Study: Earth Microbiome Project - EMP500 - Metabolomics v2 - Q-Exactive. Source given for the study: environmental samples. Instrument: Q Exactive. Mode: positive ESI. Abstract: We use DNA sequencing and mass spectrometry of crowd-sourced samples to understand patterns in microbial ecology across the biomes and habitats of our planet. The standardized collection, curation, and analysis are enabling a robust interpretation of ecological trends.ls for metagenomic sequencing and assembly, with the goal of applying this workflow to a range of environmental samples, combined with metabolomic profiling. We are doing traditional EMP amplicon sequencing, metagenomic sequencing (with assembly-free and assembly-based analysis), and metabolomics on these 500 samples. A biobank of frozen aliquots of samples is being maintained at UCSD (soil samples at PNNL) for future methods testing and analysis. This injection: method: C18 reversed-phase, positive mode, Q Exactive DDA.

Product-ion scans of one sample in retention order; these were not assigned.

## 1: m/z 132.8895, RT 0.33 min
**very strong, >70%** 104.9078
**medium, 10-30%** 119.8949
**weak, <10%** 90.9034; 91.9036; 118.9919; 123.9592

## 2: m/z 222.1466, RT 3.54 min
**very strong, >70%** 222.1469
**weak, <10%** 58.0656; 129.0721; 163.8325

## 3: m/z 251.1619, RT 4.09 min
**very strong, >70%** 251.1617
**medium, 10-30%** 233.1517
**weak, <10%** 55.9629; 60.9455; 109.1017; 124.9854; 134.0350

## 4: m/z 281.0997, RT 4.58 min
**very strong, >70%** 281.0986
**medium, 10-30%** 82.9449
**weak, <10%** 70.0204; 70.9886

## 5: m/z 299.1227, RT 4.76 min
**very strong, >70%** 62.9821; 255.1329
**strong, 30-70%** 299.1231
**weak, <10%** 63.9848

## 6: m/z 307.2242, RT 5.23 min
**very strong, >70%** 307.2242
**medium, 10-30%** 233.1152; 289.1776
**weak, <10%** 75.0709; 79.9225; 103.9845; 113.9639; 200.1133; 204.1123; 217.0160; 266.0841; 266.1533; 284.0954

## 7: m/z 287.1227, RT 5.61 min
**very strong, >70%** 62.9821; 287.1227
**medium, 10-30%** 269.1116
**weak, <10%** 98.9466; 109.1004; 173.8747; 231.0597

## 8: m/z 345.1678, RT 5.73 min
**very strong, >70%** 345.1676
**strong, 30-70%** 57.0704; 246.0866
**medium, 10-30%** 261.1121
**weak, <10%** 95.9674; 227.1121; 258.9131; 263.1412; 289.1058

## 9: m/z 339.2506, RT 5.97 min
**very strong, >70%** 339.2508
**medium, 10-30%** 57.0703
**weak, <10%** 69.0700; 70.9662; 95.0854; 155.1068; 181.0882; 181.8348

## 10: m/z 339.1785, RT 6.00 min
**very strong, >70%** 339.1790
**medium, 10-30%** 57.0703
**weak, <10%** 54.0093; 167.1056; 245.0884; 293.2082

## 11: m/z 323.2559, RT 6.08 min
**very strong, >70%** 323.2559
**weak, <10%** 57.0706; 59.9630; 85.0748; 175.8261; 184.1696; 191.1056; 193.9121; 194.8649; 233.8286; 279.2424

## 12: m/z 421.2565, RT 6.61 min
**very strong, >70%** 365.1930
**strong, 30-70%** 303.1932; 347.1825
**medium, 10-30%** 321.2036; 421.2520
**weak, <10%** 57.0702; 80.9480; 139.8566; 146.9823; 177.0756; 221.1529; 263.1648; 293.3233; 321.1439

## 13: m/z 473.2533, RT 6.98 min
**very strong, >70%** 413.2296
**strong, 30-70%** 57.0703; 64.9777; 473.2509
**medium, 10-30%** 200.9520; 289.1806; 299.1606; 300.1692; 328.1632; 385.2355; 417.1693
**weak, <10%** 201.0889; 247.1305; 287.1619

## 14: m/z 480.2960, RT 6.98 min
**very strong, >70%** 57.0703
**medium, 10-30%** 97.0648; 183.1373
**weak, <10%** 80.9619; 115.9841; 370.1024; 393.6601; 395.6557

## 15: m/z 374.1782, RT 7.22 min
**very strong, >70%** 374.1782
**medium, 10-30%** 57.0704; 86.0601; 175.1484; 224.1078; 318.1161; 346.1829
**weak, <10%** 119.0854; 125.8525; 133.1004; 143.0846; 147.0795; 258.1548; 306.1162

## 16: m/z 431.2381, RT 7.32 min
**very strong, >70%** 331.1877
**strong, 30-70%** 57.0704; 90.9766; 158.9639; 226.9502; 263.0455; 375.1738
**medium, 10-30%** 319.1087; 431.2341
**weak, <10%** 61.0549; 90.9413; 170.1111; 278.9781; 353.9829

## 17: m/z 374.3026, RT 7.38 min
**very strong, >70%** 374.3051
**medium, 10-30%** 57.0704; 205.0860; 206.0888; 261.1491; 262.1521; 318.2146
**weak, <10%** 58.0736; 159.0804; 167.1065; 168.1105; 328.2726; 352.8788; 356.2659

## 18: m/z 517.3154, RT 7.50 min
**very strong, >70%** 57.0704; 301.1794
**medium, 10-30%** 217.1226; 245.1169; 263.1275
**weak, <10%** 54.9546; 60.0510; 99.8776; 242.1055; 273.1854; 341.2048; 342.0910; 360.8872

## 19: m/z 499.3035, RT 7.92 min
**very strong, >70%** 397.2342
**strong, 30-70%** 499.2990
**medium, 10-30%** 57.0705; 90.9766; 158.9643; 227.1046; 312.1696
**weak, <10%** 85.0365; 226.9518

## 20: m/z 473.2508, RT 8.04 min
**very strong, >70%** 473.2507
**strong, 30-70%** 64.9778; 200.9516
**weak, <10%** 57.0705; 163.1859; 185.9288; 188.7884; 207.2594; 343.3425; 347.1820; 373.8843

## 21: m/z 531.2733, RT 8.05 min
**very strong, >70%** 119.0855
**medium, 10-30%** 133.0642
**weak, <10%** 50.0666; 64.9778; 65.0627; 69.9789; 74.9126; 151.0847; 203.1579; 362.0251; 449.2567

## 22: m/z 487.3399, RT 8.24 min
**very strong, >70%** 343.2629
**strong, 30-70%** 57.0703
**medium, 10-30%** 329.2115
**weak, <10%** 175.0746; 231.1384; 287.2001; 301.2161; 385.2726; 469.3315

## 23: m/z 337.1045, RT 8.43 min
**very strong, >70%** 64.9777; 337.1041
**medium, 10-30%** 200.9519
**weak, <10%** 55.9008; 64.0912; 161.1225

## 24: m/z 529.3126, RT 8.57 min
**very strong, >70%** 473.2509
**strong, 30-70%** 236.1014; 417.1861
**medium, 10-30%** 151.0366; 529.3188
**weak, <10%** 78.9238; 94.0267; 147.1241; 248.0211; 288.9453; 315.1230; 327.7421; 388.1857; 511.5808

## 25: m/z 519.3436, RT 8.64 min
**very strong, >70%** 233.1899
**strong, 30-70%** 519.3446
**medium, 10-30%** 287.1625
**weak, <10%** 255.1718; 266.0514; 287.1325; 323.8653

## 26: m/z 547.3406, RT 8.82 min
**very strong, >70%** 57.0703
**medium, 10-30%** 351.1586; 377.1740; 433.2381
**weak, <10%** 333.1484; 378.1470; 405.2075; 407.2220; 434.2080; 435.2149; 461.2690; 490.2694; 491.2788; 547.3394

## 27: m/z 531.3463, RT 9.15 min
**very strong, >70%** 57.0703
**medium, 10-30%** 335.1636; 474.2757
**weak, <10%** 293.1538; 317.1541; 361.1799; 362.1518; 391.2237; 417.2437; 418.2119; 419.2228; 445.2715; 475.2829; 531.3446

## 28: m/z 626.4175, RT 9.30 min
**very strong, >70%** 626.4172
**medium, 10-30%** 513.2863; 555.3331
**weak, <10%** 51.0332; 59.0141

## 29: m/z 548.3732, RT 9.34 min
**very strong, >70%** 350.2115
**strong, 30-70%** 294.1482
**medium, 10-30%** 57.0704; 364.2268
**weak, <10%** 65.0702; 139.0810; 148.1483; 166.9893; 180.0518; 266.1550; 322.2150; 352.2268; 364.3170; 522.6908

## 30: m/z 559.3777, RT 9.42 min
**very strong, >70%** 57.0703
**medium, 10-30%** 363.1956; 502.3066
**weak, <10%** 268.8263; 345.1843; 389.2110; 390.1836; 419.2570; 445.2751; 446.2453; 447.2546; 473.3048; 503.3145; 559.3790
